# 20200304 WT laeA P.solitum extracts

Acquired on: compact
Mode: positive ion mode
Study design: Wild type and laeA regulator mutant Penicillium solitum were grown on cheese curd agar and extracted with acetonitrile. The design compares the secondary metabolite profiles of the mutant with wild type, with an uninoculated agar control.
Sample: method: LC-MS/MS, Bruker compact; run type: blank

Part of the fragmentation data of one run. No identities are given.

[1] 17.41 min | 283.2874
data <- data.frame(mass_to_charge = c(95.0849, 97.0656, 97.0992, 100.0745, 107.0904, 107.9688, 109.1028, 111.0831, 111.1167, 114.0931, 121.1010, 125.0942, 135.1176, 139.1155),
  ab = c(90, 74, 100, 100, 31, 25, 47, 39, 32, 43, 29, 23, 29, 22))

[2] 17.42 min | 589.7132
data <- data.frame(mass_to_charge = c(129.9801, 135.0035, 177.0299, 226.9502, 232.9960, 270.9695, 291.2115, 318.2527, 320.2830, 437.1922, 570.7335, 587.4262, 587.4871, 589.7199),
  ab = c(8, 7, 7, 13, 8, 7, 9, 14, 7, 9, 9, 11, 7, 100))

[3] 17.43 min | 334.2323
data <- data.frame(mass_to_charge = c(109.0992, 119.0863, 120.0876, 129.9865, 132.9840, 159.0716, 219.1873, 238.7609, 239.1680, 240.2679, 277.2161, 332.2109, 332.3512, 334.2312),
  ab = c(7, 48, 19, 100, 8, 7, 6, 6, 7, 22, 6, 14, 8, 21))

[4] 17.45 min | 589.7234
data <- data.frame(mass_to_charge = c(129.9872, 226.9475, 294.9500, 318.2400, 319.2419, 320.2549, 332.2163, 385.0438, 470.0285, 586.8787, 587.2180, 587.4185, 587.5533, 589.7249),
  ab = c(7, 23, 8, 23, 12, 15, 11, 7, 6, 7, 6, 11, 16, 100))

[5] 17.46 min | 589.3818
data <- data.frame(mass_to_charge = c(226.9523, 227.8092, 290.2126, 316.2310, 318.2463, 420.1523, 420.1819, 586.8980, 587.2834, 587.3450, 587.4095, 587.4395, 587.4843, 587.5260),
  ab = c(100, 40, 35, 62, 71, 39, 37, 37, 37, 44, 38, 55, 73, 36))

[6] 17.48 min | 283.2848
data <- data.frame(mass_to_charge = c(95.0852, 97.0645, 97.1006, 98.1031, 100.0754, 107.0850, 109.1019, 111.0805, 111.1162, 114.0913, 121.0996, 125.0961, 134.0915, 135.1171),
  ab = c(70, 56, 100, 26, 63, 70, 19, 57, 26, 27, 51, 28, 35, 43))

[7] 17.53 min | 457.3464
data <- data.frame(mass_to_charge = c(107.9754, 118.9738, 129.9886, 132.9882, 189.0107, 251.0886, 283.2501, 313.1583, 315.1277, 320.2568, 321.2634, 331.1142, 455.3284, 457.3484),
  ab = c(1, 2, 2, 2, 1, 1, 2, 2, 2, 6, 1, 2, 2, 100))

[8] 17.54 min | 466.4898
data <- data.frame(mass_to_charge = c(123.1186, 129.9890, 131.0155, 158.9624, 159.9636, 162.0262, 214.2168, 242.2389, 242.2588, 243.2536, 261.1484, 463.3138, 464.3081, 464.4824),
  ab = c(20, 100, 18, 27, 22, 18, 38, 46, 42, 36, 24, 20, 73, 26))

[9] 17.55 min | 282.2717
data <- data.frame(mass_to_charge = c(95.0856, 97.0633, 97.1009, 98.1050, 100.0748, 107.0848, 111.0800, 111.1190, 114.0908, 121.0990, 126.9777, 134.0990, 135.1160, 240.2695),
  ab = c(100, 63, 91, 15, 49, 45, 27, 16, 31, 46, 18, 23, 26, 16))

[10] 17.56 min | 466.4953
data <- data.frame(mass_to_charge = c(129.9850, 158.9602, 180.0987, 214.2102, 242.2508, 259.9340, 290.2098, 339.9842, 359.2236, 361.2387, 464.2218, 464.3074, 464.4914, 466.4957),
  ab = c(12, 5, 3, 3, 4, 3, 3, 3, 3, 3, 3, 12, 6, 100))

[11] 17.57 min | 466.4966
data <- data.frame(mass_to_charge = c(116.0492, 129.9861, 214.2149, 220.9746, 242.2393, 243.2580, 400.2329, 419.2323, 463.2918, 464.3035, 464.3339, 464.4240, 464.4624, 466.5002),
  ab = c(2, 8, 3, 2, 3, 3, 2, 2, 3, 7, 8, 2, 4, 100))

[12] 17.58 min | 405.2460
data <- data.frame(mass_to_charge = c(112.0498, 119.0813, 129.9868, 132.9857, 135.0029, 142.0589, 161.0222, 171.0618, 187.0978, 196.1112, 293.1371, 336.2516, 390.2187, 391.2316),
  ab = c(26, 22, 28, 23, 51, 91, 21, 52, 19, 96, 100, 51, 42, 24))

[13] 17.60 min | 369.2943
data <- data.frame(mass_to_charge = c(100.0746, 120.9860, 129.9873, 182.0187, 188.9868, 232.0921, 232.9765, 233.0927, 283.2617, 324.3234, 325.3270, 326.1012, 367.1939, 369.2971),
  ab = c(6, 8, 27, 7, 10, 29, 19, 6, 22, 25, 6, 7, 6, 100))

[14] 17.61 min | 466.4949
data <- data.frame(mass_to_charge = c(95.0832, 107.9656, 129.9891, 158.9752, 173.1332, 196.1168, 214.2100, 215.0865, 242.2457, 242.2803, 270.2802, 361.2819, 464.3062, 466.4961),
  ab = c(2, 2, 4, 2, 2, 1, 2, 1, 4, 1, 2, 1, 4, 100))

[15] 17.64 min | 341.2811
data <- data.frame(mass_to_charge = c(95.0851, 109.1010, 123.0904, 129.9922, 135.0020, 149.1378, 201.2201, 212.2385, 215.1142, 229.0868, 233.1003, 271.1480, 303.1358, 325.2560),
  ab = c(62, 71, 80, 80, 96, 100, 82, 66, 67, 67, 76, 63, 64, 68))

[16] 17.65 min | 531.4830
data <- data.frame(mass_to_charge = c(121.0631, 129.9865, 165.0905, 177.1173, 232.9724, 277.2113, 318.2386, 359.2184, 361.7843, 529.1849, 529.2548, 529.2838, 529.3989, 531.4806),
  ab = c(13, 23, 12, 11, 10, 13, 20, 13, 9, 15, 15, 22, 80, 100))

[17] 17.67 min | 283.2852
data <- data.frame(mass_to_charge = c(95.0855, 97.0642, 97.1003, 100.0749, 107.0850, 109.1017, 110.0955, 111.0800, 111.1158, 114.0909, 121.1026, 125.0949, 135.1156, 139.1094),
  ab = c(67, 52, 100, 40, 84, 46, 27, 35, 27, 29, 25, 40, 39, 30))

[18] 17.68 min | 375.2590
data <- data.frame(mass_to_charge = c(104.9934, 123.0505, 126.9721, 129.9879, 135.0016, 151.9619, 198.9887, 233.0000, 239.0275, 249.1007, 284.2671, 298.1740, 313.1920, 373.2550),
  ab = c(4, 4, 5, 17, 11, 5, 5, 4, 5, 5, 7, 6, 7, 100))

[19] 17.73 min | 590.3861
data <- data.frame(mass_to_charge = c(129.9874, 158.9650, 226.9537, 281.0376, 318.2364, 319.2443, 320.2665, 363.2188, 363.9930, 437.1761, 524.3294, 587.4520, 588.3937, 588.6039),
  ab = c(27, 32, 42, 16, 100, 26, 42, 18, 17, 20, 18, 20, 25, 16))

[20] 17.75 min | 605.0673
data <- data.frame(mass_to_charge = c(184.9799, 226.9434, 233.1859, 265.9565, 307.9764, 333.9350, 334.2880, 335.2411, 362.9232, 437.1993, 537.3469, 602.4722, 603.4338, 605.0692),
  ab = c(8, 13, 8, 41, 8, 8, 8, 8, 7, 9, 8, 9, 35, 100))

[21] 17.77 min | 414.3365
data <- data.frame(mass_to_charge = c(129.9863, 134.9992, 158.1003, 158.9664, 226.0539, 261.1873, 269.0985, 283.2631, 297.2723, 311.2993, 315.1786, 317.1492, 345.2367, 385.1597),
  ab = c(100, 77, 61, 65, 70, 63, 68, 81, 84, 92, 67, 65, 71, 71))

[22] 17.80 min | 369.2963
data <- data.frame(mass_to_charge = c(116.1088, 129.9901, 194.1175, 218.0691, 232.0904, 232.9812, 257.0983, 259.0753, 259.1375, 269.2592, 283.2598, 324.3195, 325.3342, 369.2962),
  ab = c(17, 27, 13, 14, 31, 22, 12, 15, 11, 12, 22, 55, 20, 100))

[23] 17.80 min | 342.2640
data <- data.frame(mass_to_charge = c(98.0682, 126.9743, 129.9821, 130.0379, 135.0020, 145.0515, 155.1553, 218.0733, 227.0248, 252.1470, 274.9925, 340.2896, 340.3875, 342.2635),
  ab = c(12, 15, 12, 10, 20, 10, 13, 20, 11, 12, 11, 12, 100, 33))

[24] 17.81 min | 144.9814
data <- data.frame(mass_to_charge = c(98.9482, 103.9547, 105.9544, 121.9660, 122.9672, 123.9632, 131.9606, 132.9613, 133.9618, 135.9810),
  ab = c(3, 27, 22, 100, 6, 42, 75, 4, 23, 8))

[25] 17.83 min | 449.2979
data <- data.frame(mass_to_charge = c(133.0880, 135.0007, 167.9914, 226.9528, 318.2308, 447.2114, 447.2518, 447.3021),
  ab = c(26, 34, 28, 100, 28, 33, 31, 62))

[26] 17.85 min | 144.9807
data <- data.frame(mass_to_charge = c(103.9557, 104.0555, 105.9524, 121.9657, 122.0128, 122.9660, 123.9643, 131.9607, 133.9584, 134.9822, 135.9824),
  ab = c(28, 3, 15, 92, 4, 5, 37, 100, 11, 5, 5))

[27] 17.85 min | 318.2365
data <- data.frame(mass_to_charge = c(316.1462, 316.2234, 316.2604, 318.2395),
  ab = c(1, 6, 2, 100))

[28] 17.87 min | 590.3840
data <- data.frame(mass_to_charge = c(226.9552, 266.0210, 281.8972, 282.8942, 282.9836, 305.9821, 318.2387, 319.2466, 320.2766, 368.9496, 371.1612, 378.2252, 547.2987, 588.4154),
  ab = c(96, 43, 87, 42, 42, 45, 100, 54, 78, 48, 45, 50, 48, 75))

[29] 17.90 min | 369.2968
data <- data.frame(mass_to_charge = c(113.0492, 129.9862, 165.0198, 188.9863, 189.0380, 232.0886, 232.9902, 233.0845, 255.1712, 283.2675, 299.1795, 324.3233, 325.3484, 369.2931),
  ab = c(9, 14, 8, 15, 8, 40, 9, 13, 9, 39, 8, 35, 9, 100))

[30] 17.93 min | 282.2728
data <- data.frame(mass_to_charge = c(95.0843, 97.1014, 100.0768, 109.1011, 111.0804, 111.1172, 114.0908, 121.1018, 128.1060, 135.1157, 142.1214, 149.1315, 247.2407, 265.2501),
  ab = c(56, 100, 31, 42, 37, 65, 63, 32, 44, 44, 31, 40, 72, 57))

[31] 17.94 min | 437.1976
data <- data.frame(mass_to_charge = c(129.9868, 164.9188, 203.0480, 214.2135, 215.2304, 232.0881, 235.1087, 301.2040, 303.1145, 334.2323, 371.1871, 435.2215, 435.2706, 435.2970),
  ab = c(58, 23, 25, 24, 23, 100, 23, 30, 46, 27, 47, 25, 23, 28))

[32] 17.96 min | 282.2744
data <- data.frame(mass_to_charge = c(95.0845, 97.1014, 100.0765, 109.1010, 111.0802, 111.1163, 114.0910, 121.0997, 128.1076, 135.1168, 149.1325, 247.2414, 265.2513, 282.2781),
  ab = c(28, 73, 35, 29, 21, 35, 38, 31, 24, 31, 27, 41, 45, 100))

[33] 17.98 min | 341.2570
data <- data.frame(mass_to_charge = c(107.9643, 108.0863, 121.0953, 130.0039, 135.0059, 135.1177, 136.0094, 140.1171, 150.0252, 174.1302, 232.9780, 285.1306, 339.1331, 339.2908),
  ab = c(100, 66, 63, 79, 74, 63, 68, 99, 74, 70, 64, 88, 70, 68))

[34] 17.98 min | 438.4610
data <- data.frame(mass_to_charge = c(129.9883, 197.0706, 224.9749, 242.2448, 250.9940, 265.9729, 270.2773, 298.3081, 303.1265, 304.1264, 315.1237, 334.2480, 371.1631, 438.4641),
  ab = c(22, 6, 6, 7, 6, 9, 12, 7, 14, 7, 7, 6, 8, 100))

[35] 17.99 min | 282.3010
data <- data.frame(mass_to_charge = c(95.0853, 97.0647, 97.1002, 100.0760, 107.0861, 109.1008, 111.0819, 111.1192, 114.0916, 121.1018, 125.0958, 135.1162, 149.1388, 240.2753),
  ab = c(96, 100, 82, 72, 44, 78, 26, 40, 36, 38, 33, 37, 26, 30))

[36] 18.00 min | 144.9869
data <- data.frame(mass_to_charge = c(103.9555, 105.9551, 121.9662, 123.9653, 131.9615, 132.9608, 133.9583, 135.9815),
  ab = c(29, 9, 100, 23, 98, 4, 39, 11))

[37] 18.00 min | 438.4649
data <- data.frame(mass_to_charge = c(129.9868, 186.1801, 214.2149, 215.2137, 232.0881, 232.9778, 236.9860, 270.2783, 283.0591, 303.1226, 315.1211, 332.2119, 371.1908, 438.4694),
  ab = c(30, 5, 10, 5, 9, 16, 5, 17, 6, 7, 9, 6, 4, 100))

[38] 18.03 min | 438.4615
data <- data.frame(mass_to_charge = c(118.9658, 129.9875, 173.9470, 188.0042, 207.0026, 232.0901, 232.9723, 270.2753, 303.1161, 315.1490, 325.1165, 352.6813, 371.1614, 438.4638),
  ab = c(5, 30, 4, 4, 5, 5, 5, 6, 12, 5, 4, 9, 5, 100))

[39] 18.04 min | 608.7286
data <- data.frame(mass_to_charge = c(226.9548, 265.9588, 266.9606, 318.2611, 320.2560, 362.9272, 407.9627, 437.2000, 521.1205, 590.0699, 605.4382, 605.7429, 606.4263, 608.7338),
  ab = c(9, 21, 5, 5, 5, 7, 5, 6, 5, 6, 11, 10, 74, 100))

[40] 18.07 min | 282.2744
data <- data.frame(mass_to_charge = c(95.0874, 96.0892, 97.0640, 97.1013, 100.0760, 107.0857, 109.1005, 111.0788, 119.0833, 121.0972, 123.1154, 125.0918, 135.1141, 240.2845),
  ab = c(70, 33, 93, 82, 100, 98, 63, 61, 29, 45, 29, 40, 27, 23))

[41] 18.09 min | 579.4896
data <- data.frame(mass_to_charge = c(129.9865, 132.9867, 134.9982, 197.9746, 226.9441, 232.0907, 238.9494, 285.2096, 309.9841, 345.2540, 577.3362, 577.3992, 577.4500, 579.4941),
  ab = c(13, 7, 10, 7, 5, 7, 4, 4, 4, 5, 5, 13, 8, 100))

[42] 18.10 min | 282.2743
data <- data.frame(mass_to_charge = c(95.0873, 97.0699, 97.1005, 98.0967, 100.0748, 107.0881, 109.1009, 111.0796, 111.1193, 112.0732, 114.0886, 121.0988, 128.1068, 240.2812),
  ab = c(93, 47, 100, 27, 34, 24, 78, 37, 29, 22, 27, 36, 19, 29))

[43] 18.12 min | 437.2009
data <- data.frame(mass_to_charge = c(129.9903, 135.0048, 173.0904, 188.9852, 218.0748, 232.0898, 232.9796, 233.0935, 270.2859, 303.1215, 332.2183, 371.1575, 435.1967, 435.2301),
  ab = c(55, 31, 29, 35, 34, 100, 79, 32, 52, 38, 27, 28, 34, 44))

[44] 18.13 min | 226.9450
data <- data.frame(mass_to_charge = c(99.9667, 101.9600, 108.0898, 116.9754, 117.9821, 119.9736, 127.9730, 129.9716, 143.9549, 145.9557, 157.1073, 158.9611, 161.9742, 175.1522),
  ab = c(26, 37, 30, 42, 96, 44, 100, 48, 75, 45, 27, 84, 54, 27))

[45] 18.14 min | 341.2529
data <- data.frame(mass_to_charge = c(97.1002, 100.0777, 122.1034, 135.0051, 136.1213, 154.9656, 157.9808, 161.0231, 164.9175, 188.1467, 189.0085, 195.0892, 200.2145, 232.0950),
  ab = c(97, 78, 55, 100, 48, 53, 45, 66, 49, 56, 50, 44, 46, 57))

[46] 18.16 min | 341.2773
data <- data.frame(mass_to_charge = c(97.1044, 98.1124, 100.0752, 110.0977, 124.1177, 126.9655, 129.9888, 136.1284, 153.1282, 186.2211, 189.0038, 227.1881, 232.0925, 296.3101),
  ab = c(44, 43, 65, 47, 49, 47, 67, 50, 52, 100, 45, 45, 45, 49))

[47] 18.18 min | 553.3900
data <- data.frame(mass_to_charge = c(129.9887, 146.9974, 226.9796, 272.9644, 281.0016, 313.1793, 314.1940, 339.1129, 449.3520, 499.7619, 550.6211, 551.3440, 551.6304, 551.7067),
  ab = c(26, 14, 11, 12, 11, 78, 20, 10, 11, 11, 98, 100, 62, 19))

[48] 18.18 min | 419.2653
data <- data.frame(mass_to_charge = c(107.9660, 112.0471, 116.0505, 119.0842, 129.9905, 142.0606, 146.9831, 172.0829, 213.0186, 227.0293, 293.1373, 352.2707, 371.2373, 417.2805),
  ab = c(6, 5, 11, 19, 8, 7, 5, 5, 5, 6, 12, 5, 5, 100))

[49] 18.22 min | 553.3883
data <- data.frame(mass_to_charge = c(129.9898, 158.9623, 161.0480, 163.0139, 177.0117, 215.0100, 263.1983, 313.1801, 314.1795, 494.1050, 550.6359, 551.3690, 551.4514, 551.6295),
  ab = c(12, 17, 10, 8, 11, 12, 9, 100, 17, 9, 38, 48, 12, 51))

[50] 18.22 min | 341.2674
data <- data.frame(mass_to_charge = c(100.0749, 110.9714, 111.0822, 120.9927, 128.1103, 130.0320, 135.0063, 140.1214, 143.0841, 228.0963, 255.2189, 258.1000, 339.1521, 339.2035),
  ab = c(74, 43, 45, 51, 40, 36, 100, 45, 36, 36, 38, 49, 47, 44))

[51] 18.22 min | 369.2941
data <- data.frame(mass_to_charge = c(103.0102, 129.9889, 188.9944, 232.0904, 232.9782, 281.2585, 282.3343, 283.2579, 324.3199, 324.3656, 325.3321, 326.1689, 367.2392, 369.2957),
  ab = c(12, 12, 19, 35, 21, 16, 23, 16, 32, 12, 11, 14, 14, 100))

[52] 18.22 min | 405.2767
data <- data.frame(mass_to_charge = c(119.0823, 120.0873, 132.9871, 135.0046, 196.1055, 232.0840, 232.9790, 284.2576, 292.1223, 293.1334, 294.1400, 336.2664, 390.2368, 403.2384),
  ab = c(43, 30, 32, 38, 46, 54, 25, 34, 30, 100, 38, 41, 26, 52))

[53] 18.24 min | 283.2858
data <- data.frame(mass_to_charge = c(95.0851, 96.0881, 97.0650, 97.1012, 100.0751, 107.0853, 109.0992, 111.0797, 111.1205, 114.0890, 121.1005, 125.0950, 134.0991, 135.1127),
  ab = c(100, 23, 80, 94, 44, 48, 25, 36, 21, 27, 28, 47, 28, 37))

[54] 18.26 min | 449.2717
data <- data.frame(mass_to_charge = c(107.9644, 127.1148, 129.9829, 226.9502, 227.9455, 243.9364, 302.2353, 311.9312, 447.1777, 447.2668, 447.3583, 447.4074),
  ab = c(45, 52, 51, 100, 43, 51, 49, 38, 51, 67, 51, 50))

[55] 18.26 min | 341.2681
data <- data.frame(mass_to_charge = c(108.0895, 109.1013, 113.0688, 125.0932, 135.0041, 153.0200, 155.1419, 175.1182, 187.0345, 221.0823, 227.1948, 233.0231, 268.1373, 341.2631),
  ab = c(11, 14, 15, 14, 26, 12, 15, 11, 11, 14, 11, 15, 11, 100))

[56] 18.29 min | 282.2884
data <- data.frame(mass_to_charge = c(95.0850, 97.0643, 97.1028, 100.0759, 105.0702, 107.0843, 109.1003, 111.0776, 114.0907, 121.1004, 125.0998, 128.1086, 135.1176, 240.2689),
  ab = c(100, 56, 91, 73, 29, 60, 36, 38, 49, 53, 18, 19, 28, 23))

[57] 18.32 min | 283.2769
data <- data.frame(mass_to_charge = c(95.0861, 97.0637, 97.1012, 100.0744, 107.0849, 108.0892, 109.1007, 111.0798, 111.1149, 114.0938, 121.1021, 135.1160, 139.1161, 240.2700),
  ab = c(42, 56, 100, 44, 68, 15, 30, 53, 27, 35, 55, 19, 15, 23))

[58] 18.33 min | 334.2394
data <- data.frame(mass_to_charge = c(117.0673, 119.0832, 120.0915, 129.9863, 158.9649, 179.0990, 191.1016, 219.1766, 239.1625, 240.2685, 241.2642, 319.0913, 332.2291, 332.3130),
  ab = c(7, 67, 11, 100, 11, 7, 7, 8, 10, 24, 8, 7, 11, 7))

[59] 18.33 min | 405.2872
data <- data.frame(mass_to_charge = c(119.0839, 132.9875, 135.0006, 142.0570, 155.0699, 161.0157, 196.1122, 232.9803, 292.1347, 293.1340, 294.1311, 333.1618, 336.2551, 403.2309),
  ab = c(28, 21, 100, 18, 17, 26, 35, 20, 25, 76, 18, 21, 29, 27))

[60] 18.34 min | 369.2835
data <- data.frame(mass_to_charge = c(95.0866, 107.9651, 129.9839, 151.9727, 165.0144, 171.1493, 232.0883, 232.9732, 233.0859, 283.2596, 283.2810, 324.3220, 333.2602, 334.2726),
  ab = c(38, 49, 63, 45, 30, 33, 44, 30, 39, 93, 63, 100, 29, 31))

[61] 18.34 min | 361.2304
data <- data.frame(mass_to_charge = c(119.0832, 158.9637, 172.1075, 184.9743, 198.1416, 226.9486, 240.2596, 248.0984, 249.1072, 268.2917, 269.3099, 318.2826, 359.2110, 361.2333),
  ab = c(58, 100, 11, 11, 11, 21, 11, 15, 14, 18, 13, 13, 17, 100))

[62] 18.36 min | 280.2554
data <- data.frame(mass_to_charge = c(95.0851, 97.0643, 97.1016, 100.0748, 105.0668, 107.0855, 109.1005, 111.0805, 111.1174, 114.0906, 121.1015, 134.0964, 135.1122, 149.1280),
  ab = c(88, 38, 100, 42, 18, 45, 43, 57, 16, 50, 55, 19, 17, 19))

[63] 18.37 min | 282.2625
data <- data.frame(mass_to_charge = c(95.0846, 96.0853, 97.0656, 97.1015, 100.0758, 107.0854, 109.1012, 111.0810, 111.1175, 121.1019, 125.0954, 128.1407, 135.1145, 240.2691),
  ab = c(100, 17, 37, 83, 65, 69, 44, 34, 17, 15, 18, 15, 24, 16))

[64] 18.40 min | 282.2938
data <- data.frame(mass_to_charge = c(95.0851, 97.0644, 97.0990, 100.0758, 107.0857, 109.0992, 111.0798, 111.1204, 114.0927, 121.1038, 125.0963, 135.1133, 149.1295, 240.2648),
  ab = c(100, 43, 64, 53, 58, 40, 41, 17, 31, 25, 29, 25, 20, 35))

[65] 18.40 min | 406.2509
data <- data.frame(mass_to_charge = c(119.0857, 119.0962, 129.9989, 132.9840, 135.0014, 142.0588, 171.0613, 196.1101, 232.0870, 292.1300, 293.1367, 294.1427, 333.1711, 336.2507),
  ab = c(25, 24, 18, 29, 100, 24, 22, 89, 30, 19, 66, 20, 22, 47))

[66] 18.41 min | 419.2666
data <- data.frame(mass_to_charge = c(119.0832, 120.0834, 129.9893, 132.9896, 146.9852, 155.0630, 189.0909, 198.1974, 218.0783, 321.1499, 333.2038, 335.1772, 389.2235, 417.2849),
  ab = c(26, 7, 20, 7, 8, 10, 7, 6, 10, 6, 6, 8, 10, 100))

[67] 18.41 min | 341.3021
data <- data.frame(mass_to_charge = c(95.0846, 119.0163, 123.1155, 130.0480, 135.0015, 144.1027, 147.1105, 161.0153, 175.1208, 206.9955, 232.1348, 233.1117, 291.6842, 339.2277),
  ab = c(32, 29, 47, 27, 100, 29, 27, 34, 32, 30, 28, 36, 28, 34))

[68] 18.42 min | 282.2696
data <- data.frame(mass_to_charge = c(95.0867, 97.0621, 97.1007, 100.0756, 107.0866, 109.1013, 111.0809, 111.1180, 114.0895, 121.0994, 125.0951, 128.1064, 134.0957, 135.1167),
  ab = c(69, 31, 100, 66, 26, 70, 38, 20, 40, 38, 18, 17, 28, 20))

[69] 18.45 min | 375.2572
data <- data.frame(mass_to_charge = c(129.9880, 135.0007, 137.1282, 144.9919, 151.9735, 170.9635, 171.0663, 283.2545, 284.2715, 295.2920, 320.2000, 331.2255, 373.2541, 375.2576),
  ab = c(12, 13, 4, 3, 4, 4, 4, 6, 5, 3, 4, 4, 100, 22))

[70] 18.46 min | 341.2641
data <- data.frame(mass_to_charge = c(100.0764, 111.0785, 114.1189, 129.9854, 135.0052, 154.1308, 161.0119, 189.1583, 191.9904, 195.0930, 245.1138, 255.2303, 339.1260, 341.2686),
  ab = c(7, 9, 7, 6, 12, 6, 6, 6, 6, 6, 7, 5, 7, 100))

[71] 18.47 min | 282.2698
data <- data.frame(mass_to_charge = c(95.0845, 97.0659, 97.1008, 100.0744, 100.1107, 105.0675, 107.0874, 109.1002, 111.0777, 114.0890, 121.0991, 134.0954, 135.1153, 149.1312),
  ab = c(56, 66, 100, 55, 20, 31, 43, 42, 33, 30, 33, 25, 38, 25))

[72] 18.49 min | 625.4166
data <- data.frame(mass_to_charge = c(129.9850, 135.0024, 216.9254, 218.0816, 243.9404, 284.9565, 318.2374, 437.1787, 561.3763, 622.7528, 623.0923, 623.4214, 623.6614, 623.8962),
  ab = c(28, 37, 34, 33, 22, 24, 64, 22, 28, 29, 36, 100, 38, 23))

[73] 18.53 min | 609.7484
data <- data.frame(mass_to_charge = c(129.9898, 134.9993, 158.9597, 226.9503, 232.0855, 270.9763, 316.2128, 318.2429, 336.2531, 337.1008, 437.1852, 589.4828, 607.4362, 609.7449),
  ab = c(9, 8, 6, 10, 6, 11, 6, 11, 6, 8, 7, 5, 23, 100))

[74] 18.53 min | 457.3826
data <- data.frame(mass_to_charge = c(118.9700, 129.9874, 158.9681, 184.9794, 283.2815, 315.1185, 320.2519, 321.2552, 323.1193, 331.1198, 345.1047, 455.1954, 455.3279, 455.3603),
  ab = c(26, 23, 17, 19, 19, 21, 100, 34, 41, 20, 16, 22, 48, 40))

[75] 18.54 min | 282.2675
data <- data.frame(mass_to_charge = c(95.0850, 97.0654, 97.1001, 100.0746, 105.0693, 107.0850, 109.0990, 111.0812, 114.0892, 121.1006, 125.0961, 134.0933, 135.1145, 139.1129),
  ab = c(100, 37, 99, 78, 26, 48, 37, 31, 23, 68, 37, 29, 23, 18))

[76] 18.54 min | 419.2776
data <- data.frame(mass_to_charge = c(119.0831, 126.9722, 129.9886, 140.0461, 142.0587, 146.9993, 218.0727, 293.1309, 349.1768, 350.2497, 351.2530, 389.2280, 417.2773, 419.2741),
  ab = c(11, 4, 10, 4, 9, 6, 3, 8, 4, 4, 4, 4, 71, 100))

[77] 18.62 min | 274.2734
data <- data.frame(mass_to_charge = c(102.0920, 104.0708, 106.0852, 107.0908, 124.0873, 171.9921, 174.9089, 196.0270, 210.8277, 212.2410, 230.1313, 256.2593, 257.2704, 274.2698),
  ab = c(29, 6, 29, 13, 6, 6, 8, 5, 6, 13, 9, 20, 7, 100))

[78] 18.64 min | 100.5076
data <- data.frame(mass_to_charge = c(95.9510, 97.9521, 98.9396, 98.9619),
  ab = c(12, 35, 14, 100))

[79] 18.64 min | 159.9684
data <- data.frame(mass_to_charge = c(96.9717, 97.9677, 98.9687, 99.9357, 106.9700, 107.9568, 113.9625, 115.9742, 116.9689, 118.9425, 121.9695, 128.9379, 128.9629, 143.0695),
  ab = c(16, 100, 14, 13, 12, 10, 47, 14, 19, 17, 11, 26, 16, 13))

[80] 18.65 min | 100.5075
data <- data.frame(mass_to_charge = c(95.0105, 95.0303, 95.9549, 96.0082, 97.0074, 97.9293, 97.9549, 98.0101, 98.9610, 99.0023),
  ab = c(28, 12, 50, 100, 55, 20, 19, 27, 97, 12))

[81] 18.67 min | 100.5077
data <- data.frame(mass_to_charge = c(94.9434, 95.9525, 97.9310, 98.9380, 98.9655),
  ab = c(67, 60, 62, 26, 100))

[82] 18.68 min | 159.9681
data <- data.frame(mass_to_charge = c(95.0477, 97.9687, 100.9300, 100.9469, 108.9754, 113.9630, 114.9684, 116.9460, 117.0611, 117.9468, 124.9733, 126.9680, 128.9406, 148.9838),
  ab = c(33, 94, 14, 18, 16, 100, 22, 15, 12, 27, 12, 28, 12, 17))

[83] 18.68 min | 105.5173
data <- data.frame(mass_to_charge = c(95.0080, 95.9540, 96.0094, 96.9400, 97.0132, 97.9512, 98.9570, 98.9755, 99.9479, 100.9428, 102.9389, 104.0064),
  ab = c(100, 60, 54, 31, 42, 86, 36, 21, 55, 78, 27, 25))

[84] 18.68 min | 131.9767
data <- data.frame(mass_to_charge = c(96.0081, 97.0082, 98.0055, 106.0130, 113.9627, 115.9645, 116.9715, 117.9607, 118.9654, 121.9644, 122.9630, 124.9639, 126.9656, 128.9609),
  ab = c(45, 92, 49, 31, 100, 84, 27, 34, 22, 29, 27, 41, 32, 19))

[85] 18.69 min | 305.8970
data <- data.frame(mass_to_charge = c(97.9695, 113.8689, 113.9631, 129.8812, 143.8562, 145.8741, 163.8853, 171.8589, 173.8680, 189.8762, 190.8751, 191.8756, 202.8757, 214.8972),
  ab = c(57, 18, 42, 33, 27, 29, 22, 20, 100, 32, 50, 23, 21, 20))

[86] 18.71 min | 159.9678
data <- data.frame(mass_to_charge = c(95.9748, 97.9698, 99.9353, 100.9322, 100.9458, 103.0516, 107.9488, 113.9624, 115.0516, 115.9638, 116.9729, 118.9423, 131.9707, 141.9655),
  ab = c(19, 100, 13, 17, 15, 13, 20, 62, 13, 20, 16, 20, 12, 14))

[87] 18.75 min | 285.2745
data <- data.frame(mass_to_charge = c(110.0709, 118.9444, 156.8714, 162.8748, 172.8645, 188.8724, 189.8760, 190.8707, 198.8682, 200.8671, 201.8639, 208.8887, 218.8813, 226.8963),
  ab = c(20, 20, 22, 14, 54, 13, 19, 100, 17, 48, 14, 42, 12, 21))

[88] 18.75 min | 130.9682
data <- data.frame(mass_to_charge = c(97.0083, 98.9608, 99.9474, 109.9448, 113.9628, 115.9639, 116.9722, 117.9590, 118.9675, 122.9642, 124.9639, 125.9591, 126.9676, 128.9618),
  ab = c(24, 24, 43, 28, 90, 100, 86, 37, 39, 44, 46, 24, 81, 32))

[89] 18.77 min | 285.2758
data <- data.frame(mass_to_charge = c(97.9678, 110.0721, 113.9608, 141.9601, 170.8628, 172.8627, 179.8816, 189.8721, 190.8725, 200.8705, 201.8609, 208.8840, 226.8913, 228.8641),
  ab = c(17, 19, 18, 11, 13, 37, 15, 13, 100, 45, 23, 37, 25, 12))

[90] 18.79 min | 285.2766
data <- data.frame(mass_to_charge = c(97.9702, 110.0701, 113.9624, 156.8655, 162.8761, 172.8593, 188.8763, 190.8702, 200.8684, 201.8654, 208.8823, 218.8824, 220.8848, 226.8932),
  ab = c(26, 51, 34, 17, 23, 69, 25, 100, 55, 24, 78, 19, 19, 27))

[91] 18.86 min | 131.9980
data <- data.frame(mass_to_charge = c(97.0074, 98.9609, 99.9469, 109.9415, 113.9637, 115.9621, 116.9708, 117.9599, 118.9663, 122.9619, 124.9635, 125.9610, 126.9659, 128.9613),
  ab = c(20, 24, 26, 25, 100, 63, 62, 29, 44, 42, 51, 13, 61, 31))
